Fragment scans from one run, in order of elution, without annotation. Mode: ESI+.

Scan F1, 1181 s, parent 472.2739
mass/charge | Abund
120.0567 | 30
123.1150 | 1
146.0750 | 5
202.1350 | 18
215.0791 | 2
357.1291 | 2
454.2950 | 1
472.2770 | 100

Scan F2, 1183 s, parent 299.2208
mass/charge | Abund
105.0324 | 6
123.1170 | 5
129.0543 | 18
187.0013 | 10
189.1595 | 9
197.1934 | 12
235.2085 | 4
253.1995 | 5
257.1661 | 9
257.2555 | 12
258.0821 | 5
263.2302 | 4
267.0291 | 14
281.0546 | 12
281.2095 | 6
281.2505 | 9
283.0495 | 100
299.2219 | 78

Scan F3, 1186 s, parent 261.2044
mass/charge | Abund
169.1577 | 14
173.0138 | 11
217.1376 | 10
218.1438 | 100
219.1534 | 7
220.1587 | 70
243.1235 | 5
243.1923 | 33
243.2103 | 7

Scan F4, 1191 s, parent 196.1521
mass/charge | Abund
73.0487 | 12
99.0641 | 4
125.9621 | 5
154.9657 | 50
155.1250 | 94
178.1691 | 7
178.9978 | 4
187.0304 | 6
196.1520 | 100

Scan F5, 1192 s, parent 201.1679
mass/charge | Abund
73.0481 | 11
138.9743 | 4
155.1036 | 4
155.1250 | 92
159.9713 | 8
159.9875 | 4
173.1383 | 17
182.9613 | 7
201.1696 | 100

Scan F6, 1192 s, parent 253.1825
mass/charge | Abund
105.0342 | 6
141.0556 | 11
179.1066 | 7
193.1059 | 4
197.1182 | 100
225.0925 | 7
225.0987 | 5
235.1174 | 5
253.1824 | 66

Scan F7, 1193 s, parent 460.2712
mass/charge | Abund
119.0857 | 96
133.0667 | 4
135.0796 | 34
147.0674 | 6
281.1418 | 20
295.1303 | 7
397.1912 | 6
415.2068 | 100
460.2769 | 19

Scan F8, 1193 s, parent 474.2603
mass/charge | Abund
60.0574 | 100
456.2561 | 11

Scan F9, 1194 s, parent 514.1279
mass/charge | Abund
119.0881 | 18
169.9656 | 28
173.9606 | 11
189.9561 | 13
199.9772 | 16
215.9728 | 10
245.9821 | 34
246.0260 | 18
248.0147 | 76
252.0046 | 11
261.0213 | 100
262.0268 | 19
274.0287 | 47
276.0482 | 11
278.0248 | 16
304.0384 | 14
334.0535 | 14
380.0539 | 8
380.0737 | 12
438.1130 | 14
468.1278 | 31
514.1343 | 8

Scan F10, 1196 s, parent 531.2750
mass/charge | Abund
119.0861 | 100
133.0650 | 20
235.1465 | 7
243.1073 | 7
263.1259 | 19
397.2107 | 7

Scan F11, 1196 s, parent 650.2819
mass/charge | Abund
119.0883 | 33
135.0821 | 71
175.0256 | 24
202.9839 | 16
209.0142 | 10
235.0209 | 15
242.0616 | 100
277.0334 | 10
281.1417 | 22
293.0386 | 9
307.0489 | 17
309.0993 | 45
319.0345 | 16
337.0696 | 39
349.0431 | 64
437.1986 | 16
469.1070 | 28
469.1250 | 10
469.1502 | 12
470.1257 | 18
471.1304 | 91
472.1283 | 14

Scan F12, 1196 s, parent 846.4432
mass/charge | Abund
119.0860 | 52
135.0806 | 18
281.1388 | 21
397.1948 | 5
415.2138 | 100

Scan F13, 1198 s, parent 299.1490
mass/charge | Abund
105.0330 | 5
129.0534 | 12
130.9375 | 6
135.0823 | 12
141.1245 | 6
155.0858 | 4
165.0760 | 7
171.1182 | 5
187.0018 | 15
211.1440 | 10
211.1627 | 5
240.2332 | 9
245.2218 | 12
253.1961 | 54
253.2506 | 6
257.2452 | 13
263.2367 | 16
281.0564 | 16
281.2016 | 4
281.2505 | 36
283.0494 | 100

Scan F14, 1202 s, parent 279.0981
mass/charge | Abund
149.0229 | 100
205.0855 | 12
279.0980 | 79

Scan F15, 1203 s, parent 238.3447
mass/charge | Abund
218.1436 | 97
220.1588 | 100

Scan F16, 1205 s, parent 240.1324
mass/charge | Abund
105.0331 | 9
106.0365 | 7
133.0626 | 7
134.0675 | 10
144.0513 | 5
161.0593 | 51
162.0628 | 100
187.1479 | 5
194.1032 | 26
204.0886 | 6
222.0988 | 94

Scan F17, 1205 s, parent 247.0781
mass/charge | Abund
65.0438 | 2
91.0544 | 2
155.0171 | 17
158.9639 | 1
158.9801 | 1
188.0099 | 2
189.0017 | 1
201.0826 | 1
201.1086 | 1
229.1147 | 1
229.1433 | 2
229.1787 | 2
245.1735 | 9
247.0783 | 100

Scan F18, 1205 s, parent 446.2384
mass/charge | Abund
100.0780 | 5
115.0393 | 3
124.1087 | 3
124.1194 | 5
147.0614 | 2
159.0660 | 13
232.1202 | 41
256.1579 | 30
288.1844 | 23
341.0241 | 8
342.0196 | 22
369.1638 | 3
430.0845 | 5
446.2370 | 100

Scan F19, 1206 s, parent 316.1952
mass/charge | Abund
97.1026 | 6
163.1167 | 4
172.1142 | 8
176.0881 | 4
176.0937 | 11
177.0892 | 9
184.1258 | 10
188.1219 | 7
216.1212 | 43
216.1410 | 17
219.1758 | 100
224.0800 | 7
257.1537 | 13
270.1465 | 5
270.1755 | 11
270.2032 | 16
275.1984 | 8
280.2357 | 5
281.2415 | 8
281.2581 | 8
298.1643 | 22
298.1963 | 18

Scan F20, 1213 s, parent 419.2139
mass/charge | Abund
60.0579 | 100
71.0859 | 7
119.0883 | 6
122.1040 | 10
149.0172 | 7
149.0273 | 11
170.1320 | 6

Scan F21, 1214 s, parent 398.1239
mass/charge | Abund
213.0414 | 4
228.9900 | 1
229.0164 | 3
229.0584 | 2
351.1100 | 2
351.1361 | 17
398.1205 | 100

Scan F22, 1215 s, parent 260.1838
mass/charge | Abund
91.0554 | 5
149.0762 | 5
217.1419 | 100
219.1575 | 76
237.1685 | 7
260.1833 | 16

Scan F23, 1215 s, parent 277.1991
mass/charge | Abund
117.0718 | 32
217.1384 | 100
219.1578 | 69
277.1958 | 11

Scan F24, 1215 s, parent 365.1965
mass/charge | Abund
123.1118 | 1
129.0564 | 17
135.1136 | 1
137.0956 | 3
139.0775 | 1
151.1457 | 1
163.0743 | 1
167.1367 | 2
177.1153 | 2
193.1539 | 1
195.1388 | 11
209.1547 | 2
219.1380 | 4
237.1420 | 4
291.1171 | 1
365.1959 | 100

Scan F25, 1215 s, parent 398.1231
mass/charge | Abund
134.0685 | 1
210.0998 | 1
213.0365 | 11
229.0051 | 3
251.1336 | 2
338.1628 | 2
351.1218 | 11
351.1432 | 4
398.1218 | 100

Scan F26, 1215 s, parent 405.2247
mass/charge | Abund
59.0513 | 3
317.1652 | 18
405.2202 | 100

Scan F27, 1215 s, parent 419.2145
mass/charge | Abund
60.0574 | 100
149.0238 | 30
373.1431 | 11

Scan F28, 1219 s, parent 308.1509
mass/charge | Abund
99.0450 | 13
207.1148 | 4
217.1431 | 19
218.1434 | 100
219.1029 | 23
219.1568 | 22
220.1606 | 75
238.1728 | 6
246.1778 | 24
248.1909 | 27
262.2047 | 7
265.2022 | 6
266.2002 | 51
273.1998 | 5
290.2154 | 4

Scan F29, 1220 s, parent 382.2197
mass/charge | Abund
129.0545 | 7
213.0364 | 100
321.0937 | 7
335.1483 | 87
337.1287 | 11
365.1957 | 68
382.2141 | 8

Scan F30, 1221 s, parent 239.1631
mass/charge | Abund
105.0344 | 4
133.0631 | 3
143.0511 | 7
151.0324 | 3
161.0590 | 32
165.0132 | 4
165.0485 | 3
181.0956 | 2
193.0430 | 10
193.0555 | 2
193.1014 | 11
197.0841 | 4
203.0883 | 3
211.2006 | 3
219.1381 | 15
219.1513 | 8
221.0932 | 25
221.1071 | 9
221.1539 | 18
221.1758 | 2
221.1863 | 3
239.1620 | 100

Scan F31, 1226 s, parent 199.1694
mass/charge | Abund
69.0728 | 18
111.0395 | 9
111.1151 | 100
157.0605 | 14
157.9750 | 4
171.0862 | 11
199.1717 | 55

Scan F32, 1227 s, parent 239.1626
mass/charge | Abund
123.0038 | 3
133.0666 | 2
137.0557 | 2
151.0378 | 3
161.0594 | 15
165.1636 | 1
177.1754 | 5
183.0983 | 4
191.1204 | 2
193.0390 | 4
193.0558 | 2
193.0974 | 3
197.0725 | 6
203.0927 | 2
203.1681 | 2
219.1363 | 22
219.1544 | 5
221.0929 | 14
221.1183 | 5
221.1560 | 29
221.2231 | 2
239.1620 | 100

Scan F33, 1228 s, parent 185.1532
mass/charge | Abund
98.9616 | 7
99.9709 | 11
114.9562 | 24
115.9639 | 10
126.9553 | 6
139.1087 | 5
139.9667 | 4
139.9863 | 12
140.9962 | 16
143.9590 | 100
149.1342 | 21
167.1438 | 25
185.1516 | 21

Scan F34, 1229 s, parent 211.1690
mass/charge | Abund
105.0354 | 28
137.9680 | 6
153.1304 | 10
165.1708 | 13
169.0612 | 13
169.0977 | 17
183.1193 | 4
193.1571 | 2
211.1699 | 100

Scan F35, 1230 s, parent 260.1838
mass/charge | Abund
91.0548 | 8
217.1417 | 100
219.1566 | 94
260.1819 | 28

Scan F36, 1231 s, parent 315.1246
mass/charge | Abund
149.0592 | 100
259.1065 | 4

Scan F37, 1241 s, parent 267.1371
mass/charge | Abund
91.0544 | 4
98.9844 | 21
105.0340 | 4
155.0452 | 18
211.1102 | 15
217.1368 | 6
218.1421 | 9
219.1412 | 100
220.1550 | 8
221.1567 | 86
225.1074 | 4
225.1299 | 5
247.1721 | 29
249.1322 | 9
249.1873 | 27
267.1387 | 35

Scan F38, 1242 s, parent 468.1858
mass/charge | Abund
299.0737 | 65
380.1458 | 4
421.1863 | 89
468.1857 | 100

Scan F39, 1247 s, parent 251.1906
mass/charge | Abund
117.0725 | 5
120.0589 | 4
121.0289 | 11
139.0379 | 48
149.0222 | 27
161.0976 | 16
162.0989 | 44
163.1044 | 56
176.1216 | 7
177.0554 | 19
177.1223 | 10
178.1295 | 16
195.0960 | 4
205.1417 | 5
217.1295 | 4
217.1451 | 11
219.1535 | 15
233.1333 | 20
233.1794 | 4
233.1905 | 4
233.2337 | 4
251.1935 | 100

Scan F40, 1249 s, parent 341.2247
mass/charge | Abund
185.0741 | 7
229.1008 | 9
241.1373 | 26
278.2527 | 8
285.1077 | 11
285.1626 | 100
296.2590 | 8
323.0125 | 6
323.0267 | 16
323.0516 | 5
323.1001 | 5
323.1972 | 7
323.2407 | 5
341.2209 | 83

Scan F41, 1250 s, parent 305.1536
mass/charge | Abund
156.0573 | 15
161.1311 | 13
189.1268 | 69
191.1811 | 74
217.0114 | 19
217.0613 | 100
217.1074 | 13
217.1303 | 20
217.1441 | 31
217.1626 | 24
219.1631 | 15
227.1793 | 25
229.0674 | 23
245.1461 | 29
245.1940 | 17
259.1233 | 25
259.1851 | 16
259.2058 | 41
269.1969 | 25
287.1616 | 23
287.2079 | 46
287.2432 | 12

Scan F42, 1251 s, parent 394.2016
mass/charge | Abund
124.1130 | 5
136.0527 | 100
159.0655 | 11
218.1309 | 30
300.1802 | 79
300.2035 | 6
321.0970 | 16
343.0066 | 10
353.1694 | 5
377.2592 | 28
377.2751 | 9
377.3007 | 5

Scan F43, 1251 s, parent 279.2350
mass/charge | Abund
149.0234 | 100
205.0848 | 13
219.1510 | 10

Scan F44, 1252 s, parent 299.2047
mass/charge | Abund
130.9399 | 5
161.0588 | 9
186.9981 | 13
197.1529 | 5
211.1516 | 6
225.1623 | 6
243.1455 | 4
253.1533 | 4
253.1985 | 33
257.2462 | 8
267.0129 | 11
281.0503 | 9
281.0629 | 5
281.1883 | 9
281.2415 | 8
283.0500 | 100

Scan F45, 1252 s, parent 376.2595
mass/charge | Abund
60.0576 | 8
202.1134 | 2
213.1493 | 2
229.1533 | 3
253.1855 | 5
253.2009 | 12
261.1526 | 2
271.2069 | 12
271.9940 | 1
272.0070 | 2
299.1934 | 2
323.0175 | 29
330.1712 | 5
335.1027 | 2
335.2041 | 2
341.0183 | 3
341.0457 | 2
358.0808 | 3
358.2656 | 5
360.0516 | 3
360.0714 | 6
376.2611 | 100

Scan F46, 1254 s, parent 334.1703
mass/charge | Abund
136.0530 | 6
173.0597 | 15
241.1989 | 4
253.1964 | 99
271.2057 | 100
293.0893 | 4
299.2025 | 10

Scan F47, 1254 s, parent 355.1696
mass/charge | Abund
119.0849 | 17
135.0783 | 18
145.1009 | 31
157.0983 | 20
161.0912 | 20
173.0956 | 7
185.1001 | 19
203.1045 | 19
266.9949 | 100
267.0214 | 9
299.1427 | 9
337.1977 | 14

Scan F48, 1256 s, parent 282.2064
mass/charge | Abund
133.0629 | 13
134.0647 | 23
187.1485 | 13
205.1612 | 100
215.1436 | 4
224.0796 | 9
233.1452 | 39
233.1607 | 31
236.1894 | 12
247.2028 | 9
265.1833 | 59
282.2097 | 72

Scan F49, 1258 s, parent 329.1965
mass/charge | Abund
55.0206 | 9
69.0733 | 5
98.9858 | 33
113.0596 | 100
141.0917 | 98
174.9946 | 31
176.9904 | 24
195.0727 | 8
199.1700 | 6
202.1138 | 6
229.2201 | 12
250.9928 | 7
252.9940 | 5
271.2678 | 43
283.0424 | 8
294.2141 | 15
311.1126 | 5
311.2159 | 8

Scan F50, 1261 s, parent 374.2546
mass/charge | Abund
73.0485 | 5
267.9983 | 10
268.9976 | 20
269.9990 | 28
357.0714 | 6
358.0685 | 100

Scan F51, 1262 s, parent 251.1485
mass/charge | Abund
75.0254 | 7
120.0558 | 14
121.0283 | 22
139.0375 | 100
139.0715 | 5
149.0231 | 59
167.1094 | 9
177.0517 | 28
178.0939 | 12
195.0652 | 13
195.0777 | 8
205.0242 | 8
205.0861 | 15
207.0062 | 7
217.1306 | 10
217.1440 | 20
219.1560 | 18
219.1677 | 11
231.1561 | 6
233.1369 | 42
233.1910 | 14
251.1469 | 52

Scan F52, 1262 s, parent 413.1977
mass/charge | Abund
69.0364 | 5
115.0698 | 6
115.0785 | 5
119.0860 | 100
129.0535 | 7
133.0645 | 42
135.0809 | 17
151.0726 | 8
261.1162 | 5
279.1272 | 31
309.1394 | 10
367.1358 | 5
395.2021 | 13
413.2030 | 12

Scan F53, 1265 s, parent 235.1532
mass/charge | Abund
123.0437 | 10
133.1018 | 4
146.9986 | 6
151.0581 | 5
161.1304 | 6
175.1487 | 13
177.1641 | 12
179.1069 | 23
189.9824 | 7
191.1825 | 11
217.1502 | 6
217.1959 | 100
218.1063 | 6

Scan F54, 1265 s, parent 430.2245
mass/charge | Abund
119.0844 | 100
133.0786 | 4
135.0819 | 11
173.0947 | 5
216.1221 | 15
261.1098 | 5
261.1268 | 4
279.1271 | 36
279.1508 | 4
311.2812 | 8
311.3015 | 8
341.0225 | 16
342.0074 | 10
342.0314 | 14
385.1933 | 5
413.1617 | 8
413.1870 | 11
413.2023 | 35

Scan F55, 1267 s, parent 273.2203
mass/charge | Abund
57.0743 | 8
131.0847 | 7
145.0991 | 12
157.0960 | 13
159.1143 | 13
167.1416 | 10
171.1154 | 13
173.1315 | 10
185.0879 | 8
185.1306 | 9
185.1890 | 9
190.9848 | 15
199.1111 | 10
199.1495 | 12
213.1641 | 15
215.1796 | 19
227.1716 | 26
235.0696 | 8
254.8627 | 11
255.1750 | 36
255.2123 | 51
273.2184 | 100

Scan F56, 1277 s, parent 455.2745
mass/charge | Abund
86.0668 | 12
123.1149 | 40
168.1372 | 100
217.1402 | 46
217.1518 | 8
219.1420 | 8
239.1612 | 29
286.1663 | 26
414.1188 | 8
455.2747 | 79

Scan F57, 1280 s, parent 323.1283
mass/charge | Abund
193.0648 | 22
233.0603 | 8
235.1650 | 4
249.0874 | 4
259.0754 | 11
267.1488 | 6
277.0869 | 100
305.2461 | 4

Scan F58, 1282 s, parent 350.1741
mass/charge | Abund
123.1214 | 10
124.1159 | 11
136.0527 | 62
256.1478 | 8
256.1620 | 6
350.1736 | 100

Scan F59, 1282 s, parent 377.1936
mass/charge | Abund
118.0864 | 5
124.1133 | 10
163.0742 | 9
184.1337 | 100
216.0613 | 10
235.1693 | 5
256.1532 | 15
277.0649 | 4
292.0844 | 6
316.1750 | 77
321.0951 | 12
324.0289 | 9
331.1238 | 4
336.1245 | 8
377.1958 | 95

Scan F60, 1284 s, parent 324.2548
mass/charge | Abund
99.0467 | 12
149.0183 | 48
194.0665 | 54
202.1066 | 50
204.1355 | 11
212.0532 | 17
232.0780 | 18
235.1739 | 70
236.1384 | 6
236.1714 | 100
245.1695 | 12
266.1526 | 6
268.1150 | 19
271.2114 | 13
278.0880 | 86
289.2507 | 13
306.2577 | 57
307.1711 | 62
307.2226 | 14
307.2372 | 21
307.2881 | 7
324.2545 | 21

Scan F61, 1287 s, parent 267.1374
mass/charge | Abund
91.0557 | 7
105.0331 | 5
119.0847 | 5
161.0665 | 5
189.0926 | 8
189.1653 | 4
207.1757 | 28
218.1436 | 11
219.1407 | 100
220.1548 | 4
221.0861 | 4
221.1554 | 94
225.1042 | 6
235.1709 | 7
247.1763 | 27
249.1277 | 26
249.1874 | 19
267.1399 | 80

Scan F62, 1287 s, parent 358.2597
mass/charge | Abund
126.1307 | 33
168.1793 | 10
182.1927 | 31
200.1929 | 21
200.2138 | 14
358.2558 | 100

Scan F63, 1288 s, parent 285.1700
mass/charge | Abund
121.0118 | 24
137.0141 | 4
203.0914 | 68
208.1758 | 10
219.0837 | 7
236.1740 | 7
267.2025 | 3
285.1711 | 100

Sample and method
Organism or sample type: Aspergillus sydowii
MS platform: TripleTOF 5600
This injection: strain: EXF-12860; material: culture supernatant; time: 4 days; treatment: 1 M NaCl (optimal); method: TripleTOF 5600+ positive, Phenyl-Hexyl nanoLC
Study: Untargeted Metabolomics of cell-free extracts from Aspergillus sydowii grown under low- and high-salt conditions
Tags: untargeted metabolomics, exometabolome, aspergillus
